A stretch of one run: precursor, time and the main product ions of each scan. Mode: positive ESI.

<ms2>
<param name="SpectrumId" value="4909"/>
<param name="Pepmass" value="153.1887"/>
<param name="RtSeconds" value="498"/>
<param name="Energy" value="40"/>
<mz>70.942 71.940 72.937 75.091 76.094 81.070 87.004 88.004 89.002 90.948 95.086 97.010 98.007 100.015 109.101 111.968 112.967 113.964 114.091 119.136 131.974 133.975</mz>
<relInt>4 4 62 4 19 3 10 31 13 17 5 16 7 4 5 6 3 100 4 4 19 5</relInt>
</ms2>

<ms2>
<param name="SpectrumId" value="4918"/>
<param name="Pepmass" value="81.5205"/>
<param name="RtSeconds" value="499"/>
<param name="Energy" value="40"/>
<mz>53.003 55.055 79.055</mz>
<relInt>100 47 68</relInt>
</ms2>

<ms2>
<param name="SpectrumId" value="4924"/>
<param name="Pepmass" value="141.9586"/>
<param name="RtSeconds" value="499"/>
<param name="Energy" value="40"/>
<mz>56.965 61.008 70.013 79.018 88.023 100.041 109.047</mz>
<relInt>6 6 42 100 27 10 2</relInt>
</ms2>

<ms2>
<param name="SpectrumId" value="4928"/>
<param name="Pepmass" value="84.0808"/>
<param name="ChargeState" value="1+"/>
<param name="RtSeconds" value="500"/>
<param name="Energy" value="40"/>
<mz>55.055 84.081</mz>
<relInt>6 100</relInt>
</ms2>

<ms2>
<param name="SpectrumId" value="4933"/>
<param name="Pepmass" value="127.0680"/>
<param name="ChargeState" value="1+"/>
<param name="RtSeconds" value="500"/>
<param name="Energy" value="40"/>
<mz>69.052 70.055 82.065 84.960 85.007 96.063 97.066 98.070 125.061 127.068</mz>
<relInt>1 6 3 4 2 1 16 58 2 100</relInt>
</ms2>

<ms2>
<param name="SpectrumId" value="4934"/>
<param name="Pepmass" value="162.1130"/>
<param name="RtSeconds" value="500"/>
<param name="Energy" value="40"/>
<mz>98.070 125.061 126.065 127.068</mz>
<relInt>3 2 31 100</relInt>
</ms2>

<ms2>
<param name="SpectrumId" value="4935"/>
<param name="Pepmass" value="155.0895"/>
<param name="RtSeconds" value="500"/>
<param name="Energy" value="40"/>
<mz>72.937 92.050 105.073 113.964 120.045 121.048 122.051</mz>
<relInt>8 3 5 11 100 42 3</relInt>
</ms2>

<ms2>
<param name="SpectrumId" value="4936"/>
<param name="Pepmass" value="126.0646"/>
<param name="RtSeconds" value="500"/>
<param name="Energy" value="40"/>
<mz>69.052 70.055 81.014 84.960 96.063 97.066 98.070 124.087 126.065</mz>
<relInt>2 9 2 5 4 33 100 4 64</relInt>
</ms2>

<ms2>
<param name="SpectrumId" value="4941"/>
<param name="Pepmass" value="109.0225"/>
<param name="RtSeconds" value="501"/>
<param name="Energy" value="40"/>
<mz>77.999 86.006 87.004 96.009</mz>
<relInt>17 5 100 10</relInt>
</ms2>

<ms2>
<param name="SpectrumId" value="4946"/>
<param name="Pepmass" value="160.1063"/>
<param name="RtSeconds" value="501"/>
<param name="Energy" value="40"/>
<mz>98.070 125.061 126.065 127.068</mz>
<relInt>3 9 59 100</relInt>
</ms2>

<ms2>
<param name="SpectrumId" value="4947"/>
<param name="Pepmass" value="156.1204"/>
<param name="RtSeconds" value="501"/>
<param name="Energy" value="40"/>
<mz>72.937 92.050 105.073 113.964 120.044 121.048 122.051 125.061 126.065</mz>
<relInt>4 4 2 5 100 47 11 5 17</relInt>
</ms2>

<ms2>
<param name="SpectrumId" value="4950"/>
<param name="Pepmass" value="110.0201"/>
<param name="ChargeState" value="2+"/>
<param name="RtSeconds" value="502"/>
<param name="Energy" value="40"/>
<mz>77.999 86.006 86.506 87.004 87.506 88.004 88.503 96.009 97.010 98.512 113.964 131.974</mz>
<relInt>19 6 5 100 4 4 4 13 3 6 34 12</relInt>
</ms2>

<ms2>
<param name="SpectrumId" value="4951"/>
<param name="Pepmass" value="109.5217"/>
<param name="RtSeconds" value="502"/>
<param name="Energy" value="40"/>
<mz>77.999 86.006 87.004 88.004 96.009</mz>
<relInt>15 6 100 3 11</relInt>
</ms2>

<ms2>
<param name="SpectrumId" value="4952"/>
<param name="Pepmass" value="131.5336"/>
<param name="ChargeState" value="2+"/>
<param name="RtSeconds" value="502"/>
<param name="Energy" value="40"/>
<mz>77.999 86.006 86.097 86.506 87.004 87.506 88.004 89.002 89.507 96.009 97.010 98.007 98.512 99.512 100.510 108.028 113.964 115.964 133.975 154.990</mz>
<relInt>18 3 3 6 100 6 19 8 5 6 8 3 22 11 5 2 21 3 2 3</relInt>
</ms2>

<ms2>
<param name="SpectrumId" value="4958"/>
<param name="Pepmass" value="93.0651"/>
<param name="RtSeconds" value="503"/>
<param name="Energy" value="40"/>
<mz>62.024 65.039 66.042 71.029 75.091 76.094 80.034 91.054 93.065</mz>
<relInt>8 24 7 100 4 10 21 5 3</relInt>
</ms2>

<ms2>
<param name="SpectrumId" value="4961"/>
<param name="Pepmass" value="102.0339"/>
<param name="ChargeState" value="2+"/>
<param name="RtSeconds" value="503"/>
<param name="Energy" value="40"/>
<mz>56.965 58.029 58.505 59.061 60.045 61.040 67.510 70.013 76.515 79.018 88.023 100.076</mz>
<relInt>38 2 21 37 30 5 19 12 7 26 12 100</relInt>
</ms2>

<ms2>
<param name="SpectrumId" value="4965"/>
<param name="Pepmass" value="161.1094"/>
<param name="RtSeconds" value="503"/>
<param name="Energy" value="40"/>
<mz>98.070 126.065 127.068</mz>
<relInt>5 12 100</relInt>
</ms2>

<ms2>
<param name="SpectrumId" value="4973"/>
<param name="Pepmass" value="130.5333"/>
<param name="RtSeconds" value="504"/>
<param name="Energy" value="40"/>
<mz>77.999 86.006 86.097 87.004 88.004 89.002 96.009 97.010 108.028 113.964 115.964</mz>
<relInt>18 5 2 100 17 2 6 7 3 22 2</relInt>
</ms2>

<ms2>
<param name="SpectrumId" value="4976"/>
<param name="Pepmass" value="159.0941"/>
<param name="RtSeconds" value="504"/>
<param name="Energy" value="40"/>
<mz>98.070 125.061 126.065 127.068</mz>
<relInt>3 3 35 100</relInt>
</ms2>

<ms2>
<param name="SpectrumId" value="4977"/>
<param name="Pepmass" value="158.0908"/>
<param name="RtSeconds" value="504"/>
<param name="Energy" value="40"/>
<mz>98.070 125.061 126.065 127.068</mz>
<relInt>3 6 38 100</relInt>
</ms2>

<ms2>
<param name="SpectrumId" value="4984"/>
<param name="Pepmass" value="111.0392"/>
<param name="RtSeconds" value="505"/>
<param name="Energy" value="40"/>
<mz>77.999 86.006 87.004 88.004 96.009 97.009</mz>
<relInt>13 3 100 4 10 2</relInt>
</ms2>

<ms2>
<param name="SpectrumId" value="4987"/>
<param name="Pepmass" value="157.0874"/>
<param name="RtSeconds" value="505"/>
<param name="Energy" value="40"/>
<mz>72.937 97.066 98.070 105.073 113.964 120.044 121.048 124.058 125.061 126.065 127.068</mz>
<relInt>4 2 3 6 3 6 5 3 18 100 99</relInt>
</ms2>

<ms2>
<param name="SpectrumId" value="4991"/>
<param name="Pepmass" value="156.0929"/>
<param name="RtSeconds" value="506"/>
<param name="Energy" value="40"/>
<mz>58.065 72.937 77.042 87.062 90.948 95.085 97.066 105.073 113.964 120.044 121.048 122.051 123.054 124.058 125.061 126.065 131.974 133.104</mz>
<relInt>3 28 2 5 5 2 3 18 31 24 12 11 5 6 35 100 5 3</relInt>
</ms2>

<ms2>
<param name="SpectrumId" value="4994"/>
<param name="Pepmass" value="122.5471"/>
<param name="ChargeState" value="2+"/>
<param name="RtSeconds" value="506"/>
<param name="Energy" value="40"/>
<mz>56.965 58.505 61.008 67.510 70.013 70.514 79.018 79.520 81.521 88.023 90.526 93.053 94.056 100.041 124.087</mz>
<relInt>26 15 12 11 61 4 100 5 2 26 6 9 2 5 9</relInt>
</ms2>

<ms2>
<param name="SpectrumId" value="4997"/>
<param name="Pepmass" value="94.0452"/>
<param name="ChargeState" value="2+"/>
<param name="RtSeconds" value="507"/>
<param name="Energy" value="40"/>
<mz>50.516 59.521 62.024 67.054 68.527 71.029 71.530 72.028 75.091 76.094 80.034 80.535 81.033 82.014 82.537 91.054 92.053</mz>
<relInt>3 11 9 9 2 100 14 17 3 9 19 2 4 2 7 3 6</relInt>
</ms2>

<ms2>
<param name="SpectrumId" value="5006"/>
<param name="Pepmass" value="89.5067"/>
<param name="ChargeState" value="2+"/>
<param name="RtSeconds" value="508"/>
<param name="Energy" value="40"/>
<mz>70.065 71.069 72.044 72.081 73.084 91.054</mz>
<relInt>100 5 3 24 6 3</relInt>
</ms2>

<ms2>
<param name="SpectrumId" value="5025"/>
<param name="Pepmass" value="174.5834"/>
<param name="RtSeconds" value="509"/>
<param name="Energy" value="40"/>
<mz>56.965 70.065 73.098 84.960 88.022 99.003 101.093 104.009 110.031 113.964 119.036 122.019 127.104 128.108 130.032 131.054 132.004 140.059 145.152 150.014 164.066 171.033</mz>
<relInt>13 9 8 12 21 20 6 8 5 5 5 100 24 61 15 16 25 15 11 81 5 6</relInt>
</ms2>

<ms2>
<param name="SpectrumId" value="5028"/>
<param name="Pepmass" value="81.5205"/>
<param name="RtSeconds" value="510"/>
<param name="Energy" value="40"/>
<mz>52.919 53.002 55.055 79.054</mz>
<relInt>41 100 67 76</relInt>
</ms2>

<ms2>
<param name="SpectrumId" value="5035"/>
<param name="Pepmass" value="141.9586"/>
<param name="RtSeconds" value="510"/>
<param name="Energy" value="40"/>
<mz>56.965 61.007 70.013 79.018 88.023 100.041 109.047</mz>
<relInt>6 5 39 100 32 7 2</relInt>
</ms2>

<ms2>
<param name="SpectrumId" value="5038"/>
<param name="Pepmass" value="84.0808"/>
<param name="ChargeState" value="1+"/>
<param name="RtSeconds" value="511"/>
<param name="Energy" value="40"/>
<mz>56.050 84.081</mz>
<relInt>6 100</relInt>
</ms2>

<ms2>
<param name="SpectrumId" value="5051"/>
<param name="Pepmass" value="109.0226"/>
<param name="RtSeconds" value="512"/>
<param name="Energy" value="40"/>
<mz>77.999 86.006 87.004 96.009</mz>
<relInt>18 6 100 10</relInt>
</ms2>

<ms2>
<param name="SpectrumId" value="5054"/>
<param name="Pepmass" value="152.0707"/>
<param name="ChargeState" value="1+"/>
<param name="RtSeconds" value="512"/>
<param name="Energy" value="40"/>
<mz>75.091 76.094 77.999 87.004 88.004 89.002 95.086 96.009 97.010 98.007 99.014 100.014 111.020 111.968 113.964 115.964 119.136 120.044 121.048 128.019 131.974 133.975</mz>
<relInt>5 22 19 100 38 18 3 8 19 7 4 4 5 6 19 5 4 48 20 5 10 5</relInt>
</ms2>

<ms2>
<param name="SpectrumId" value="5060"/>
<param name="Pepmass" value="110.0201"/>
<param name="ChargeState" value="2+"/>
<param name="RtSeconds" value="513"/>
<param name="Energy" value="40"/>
<mz>66.491 77.999 86.006 86.505 87.004 87.505 88.004 88.503 96.009 98.512 113.964 131.974</mz>
<relInt>2 20 6 4 100 7 4 5 10 5 36 11</relInt>
</ms2>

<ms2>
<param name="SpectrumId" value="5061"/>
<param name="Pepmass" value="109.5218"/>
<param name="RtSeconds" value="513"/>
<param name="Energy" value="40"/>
<mz>77.999 86.006 87.004 88.004 96.009</mz>
<relInt>17 5 100 2 9</relInt>
</ms2>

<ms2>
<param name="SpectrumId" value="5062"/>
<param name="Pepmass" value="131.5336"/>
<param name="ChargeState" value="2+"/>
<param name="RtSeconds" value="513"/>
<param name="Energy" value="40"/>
<mz>77.999 86.006 86.096 86.506 87.004 87.505 88.004 89.002 89.507 96.009 97.010 98.007 98.512 99.512 100.510 108.028 113.964 115.964 133.975 154.990</mz>
<relInt>18 3 3 6 100 6 18 9 5 7 8 3 24 12 5 2 23 3 3 3</relInt>
</ms2>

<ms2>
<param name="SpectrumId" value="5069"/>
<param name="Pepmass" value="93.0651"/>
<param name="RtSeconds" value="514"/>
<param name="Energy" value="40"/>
<mz>62.024 71.029 75.091 76.094 80.034 82.014 91.054 93.065</mz>
<relInt>8 100 3 11 20 2 3 3</relInt>
</ms2>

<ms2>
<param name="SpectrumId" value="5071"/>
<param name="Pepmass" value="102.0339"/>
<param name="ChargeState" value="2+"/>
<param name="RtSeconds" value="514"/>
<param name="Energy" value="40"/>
<mz>56.965 58.029 58.505 59.061 60.045 61.040 67.510 69.034 70.013 76.515 79.018 88.023 100.076</mz>
<relInt>38 2 13 43 33 4 20 2 17 2 26 9 100</relInt>
</ms2>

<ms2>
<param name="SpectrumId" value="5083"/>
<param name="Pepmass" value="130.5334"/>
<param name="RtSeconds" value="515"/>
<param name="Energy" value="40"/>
<mz>77.999 86.006 86.096 87.004 88.004 89.002 96.009 97.010 108.028 113.964 115.964</mz>
<relInt>18 5 2 100 19 2 7 7 3 23 2</relInt>
</ms2>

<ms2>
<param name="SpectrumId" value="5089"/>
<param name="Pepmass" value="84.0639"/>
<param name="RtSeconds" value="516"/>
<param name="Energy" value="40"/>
<mz>56.050</mz>
<relInt>100</relInt>
</ms2>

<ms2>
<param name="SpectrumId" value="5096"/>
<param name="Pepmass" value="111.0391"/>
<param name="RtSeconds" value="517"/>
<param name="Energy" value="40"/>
<mz>77.999 86.006 87.004 88.004 96.009</mz>
<relInt>19 3 100 6 10</relInt>
</ms2>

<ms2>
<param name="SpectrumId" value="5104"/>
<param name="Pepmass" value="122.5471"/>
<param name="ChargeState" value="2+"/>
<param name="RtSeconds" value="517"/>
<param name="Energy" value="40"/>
<mz>56.965 58.505 61.008 67.510 70.013 76.515 79.018 79.520 88.023 90.526 99.531 100.041 109.047 124.087</mz>
<relInt>21 11 6 12 43 3 100 4 39 4 2 4 2 7</relInt>
</ms2>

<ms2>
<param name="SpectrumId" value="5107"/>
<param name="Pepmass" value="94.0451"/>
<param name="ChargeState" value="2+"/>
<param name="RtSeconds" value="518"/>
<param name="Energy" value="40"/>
<mz>50.516 59.521 62.024 63.023 67.054 71.029 71.530 72.028 75.091 76.094 80.034 80.535 81.033 82.014 82.537 92.053 100.024</mz>
<relInt>3 12 12 2 11 100 12 15 3 9 14 2 4 3 9 8 2</relInt>
</ms2>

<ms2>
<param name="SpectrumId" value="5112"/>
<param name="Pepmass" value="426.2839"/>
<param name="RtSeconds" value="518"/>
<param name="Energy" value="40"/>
<mz>59.068 64.067 73.083 74.087 89.106 90.073 101.070 102.074 102.109 103.077 104.125 115.113 116.117 117.120 118.096 163.189 164.193 249.254 250.257 251.260 252.263 253.267</mz>
<relInt>5 2 2 6 4 5 7 26 3 62 4 2 3 6 4 3 5 4 23 62 100 88</relInt>
</ms2>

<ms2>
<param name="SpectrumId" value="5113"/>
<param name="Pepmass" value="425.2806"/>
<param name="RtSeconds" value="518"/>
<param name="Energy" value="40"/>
<mz>59.068 64.067 73.083 74.087 89.106 90.074 101.070 102.074 102.109 103.077 104.125 116.117 117.120 118.096 162.186 163.189 164.193 249.253 250.257 251.260 252.263 253.267</mz>
<relInt>3 2 3 5 3 3 10 31 2 48 3 3 4 3 2 4 2 11 39 89 100 29</relInt>
</ms2>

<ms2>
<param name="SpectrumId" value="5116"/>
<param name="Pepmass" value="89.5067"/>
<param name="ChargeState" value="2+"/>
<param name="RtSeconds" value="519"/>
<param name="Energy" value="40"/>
<mz>70.065 71.069 72.044 72.081 73.084 91.054 91.628</mz>
<relInt>100 3 2 18 3 2 2</relInt>
</ms2>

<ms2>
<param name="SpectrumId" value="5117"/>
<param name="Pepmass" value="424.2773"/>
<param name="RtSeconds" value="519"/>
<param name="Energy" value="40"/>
<mz>59.068 73.083 74.087 89.106 90.074 100.067 101.070 102.074 103.077 115.113 116.117 117.120 118.096 162.186 163.189 248.250 249.253 250.257 251.260 252.263 253.267</mz>
<relInt>3 3 4 2 3 3 15 29 34 2 2 3 2 3 2 7 25 67 100 39 16</relInt>
</ms2>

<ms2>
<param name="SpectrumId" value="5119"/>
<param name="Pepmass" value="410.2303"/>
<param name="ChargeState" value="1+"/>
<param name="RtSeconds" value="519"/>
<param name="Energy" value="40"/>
<mz>69.070 83.086 86.060 97.101 98.060 99.063 110.097 112.076 154.159 155.162 238.216 239.220 240.223</mz>
<relInt>4 3 3 2 46 10 4 3 4 2 100 78 18</relInt>
</ms2>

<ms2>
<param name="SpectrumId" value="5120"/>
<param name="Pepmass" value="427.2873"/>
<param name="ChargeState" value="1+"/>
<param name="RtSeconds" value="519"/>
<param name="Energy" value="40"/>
<mz>59.068 64.067 74.087 87.090 89.106 90.074 101.070 102.073 102.109 103.077 104.125 117.120 118.096 133.115 163.189 164.193 250.257 251.260 252.263 253.267 254.279</mz>
<relInt>3 2 6 3 4 4 4 18 3 61 3 5 4 2 2 5 9 44 81 100 3</relInt>
</ms2>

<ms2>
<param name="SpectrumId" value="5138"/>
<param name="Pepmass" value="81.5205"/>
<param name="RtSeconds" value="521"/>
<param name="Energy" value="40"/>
<mz>53.003 55.055 71.078</mz>
<relInt>93 100 67</relInt>
</ms2>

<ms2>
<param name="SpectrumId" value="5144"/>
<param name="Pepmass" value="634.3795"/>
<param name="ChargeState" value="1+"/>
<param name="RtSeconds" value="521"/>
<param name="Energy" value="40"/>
<mz>71.068 72.071 74.087 86.087 87.090 90.073 100.093 101.106 102.073 102.109 103.077 115.112 116.125 117.128 195.003 196.006 198.013 290.279 291.282 292.286 293.289 294.292</mz>
<relInt>6 16 6 8 15 4 6 7 11 12 21 5 4 7 37 7 10 14 46 89 100 53</relInt>
</ms2>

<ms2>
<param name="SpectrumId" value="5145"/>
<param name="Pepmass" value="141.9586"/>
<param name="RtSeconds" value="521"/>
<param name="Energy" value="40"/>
<mz>56.965 61.007 70.013 79.018 88.023 100.041 109.047</mz>
<relInt>7 5 37 100 34 8 3</relInt>
</ms2>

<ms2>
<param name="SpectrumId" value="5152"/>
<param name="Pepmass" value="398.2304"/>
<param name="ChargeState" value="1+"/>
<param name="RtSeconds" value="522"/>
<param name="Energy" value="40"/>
<mz>124.039 226.217 227.220 228.223</mz>
<relInt>4 100 72 17</relInt>
</ms2>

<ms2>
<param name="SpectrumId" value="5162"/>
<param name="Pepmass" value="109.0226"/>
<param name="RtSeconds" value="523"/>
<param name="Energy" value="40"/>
<mz>77.999 86.006 87.004 96.009</mz>
<relInt>16 7 100 11</relInt>
</ms2>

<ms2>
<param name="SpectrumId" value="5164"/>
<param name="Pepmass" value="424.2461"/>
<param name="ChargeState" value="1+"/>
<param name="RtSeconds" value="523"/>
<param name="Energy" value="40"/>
<mz>69.070 98.060 99.064 250.217 250.256 251.220 251.260 252.232 253.235 254.239</mz>
<relInt>2 11 3 2 3 3 4 100 69 16</relInt>
</ms2>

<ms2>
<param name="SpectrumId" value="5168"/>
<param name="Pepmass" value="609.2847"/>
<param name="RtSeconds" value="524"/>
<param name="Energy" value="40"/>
<mz>98.060 102.073 103.077 184.074 195.003 196.006 264.272 265.276 266.279 267.282 268.286 276.232 277.088 277.235 357.055 358.059</mz>
<relInt>3 3 9 3 49 7 3 21 62 100 91 16 4 7 4 2</relInt>
</ms2>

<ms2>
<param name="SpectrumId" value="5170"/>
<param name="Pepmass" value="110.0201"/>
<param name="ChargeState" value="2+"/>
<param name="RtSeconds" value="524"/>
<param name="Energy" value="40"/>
<mz>77.999 86.006 86.506 87.004 87.506 88.004 88.503 96.009 97.010 98.512 113.964 131.974</mz>
<relInt>17 4 5 100 6 3 6 10 2 7 36 11</relInt>
</ms2>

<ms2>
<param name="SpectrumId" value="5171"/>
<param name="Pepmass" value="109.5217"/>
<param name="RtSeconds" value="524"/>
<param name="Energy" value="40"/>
<mz>77.999 86.006 87.004 88.004 96.009</mz>
<relInt>15 6 100 3 11</relInt>
</ms2>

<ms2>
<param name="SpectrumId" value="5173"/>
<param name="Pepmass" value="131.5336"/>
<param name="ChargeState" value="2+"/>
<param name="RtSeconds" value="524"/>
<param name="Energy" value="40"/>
<mz>77.999 86.006 86.096 86.506 87.004 87.506 88.004 89.002 89.507 96.009 97.010 98.007 98.512 99.014 99.512 100.510 108.028 113.964 115.964 133.975 154.990</mz>
<relInt>19 3 3 6 100 6 19 8 5 7 8 4 23 2 11 5 3 22 3 3 3</relInt>
</ms2>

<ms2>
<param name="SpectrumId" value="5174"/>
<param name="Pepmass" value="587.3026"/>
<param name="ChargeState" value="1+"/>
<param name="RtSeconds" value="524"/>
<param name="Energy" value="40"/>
<mz>98.060 252.232 253.236 254.239 255.242</mz>
<relInt>7 100 76 27 3</relInt>
</ms2>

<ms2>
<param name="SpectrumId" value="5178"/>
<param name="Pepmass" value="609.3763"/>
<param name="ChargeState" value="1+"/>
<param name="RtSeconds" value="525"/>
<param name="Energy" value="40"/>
<mz>67.054 81.070 98.060 102.074 103.077 104.107 176.992 184.074 195.003 196.006 264.273 265.276 266.279 267.283 268.286 276.232 277.089 277.236 278.092 357.056 358.059</mz>
<relInt>3 2 4 3 9 3 2 4 54 8 3 21 62 100 97 26 4 11 2 5 3</relInt>
</ms2>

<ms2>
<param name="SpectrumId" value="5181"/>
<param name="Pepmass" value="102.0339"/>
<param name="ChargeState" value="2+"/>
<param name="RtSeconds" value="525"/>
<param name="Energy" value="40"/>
<mz>56.965 58.505 59.061 60.045 61.040 67.510 70.013 76.515 79.018 88.023 100.076</mz>
<relInt>34 15 46 35 4 17 13 5 23 15 100</relInt>
</ms2>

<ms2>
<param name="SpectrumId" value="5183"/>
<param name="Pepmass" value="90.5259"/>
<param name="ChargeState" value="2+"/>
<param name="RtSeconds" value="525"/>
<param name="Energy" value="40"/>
<mz>56.965 70.065 71.069 72.044 72.081 73.084 74.087 76.927 77.150 92.062 164.853</mz>
<relInt>8 5 20 10 100 18 5 5 4 5 4</relInt>
</ms2>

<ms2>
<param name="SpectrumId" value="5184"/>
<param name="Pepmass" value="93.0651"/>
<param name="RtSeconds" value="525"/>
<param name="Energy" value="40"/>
<mz>62.024 71.029 75.091 76.094 80.034 82.014 91.054 93.065</mz>
<relInt>9 100 4 10 19 2 4 4</relInt>
</ms2>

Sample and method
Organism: Caenorhabditis elegans
Run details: method: positive mode; extract: Unfractionated; treatment: heat shock
Study: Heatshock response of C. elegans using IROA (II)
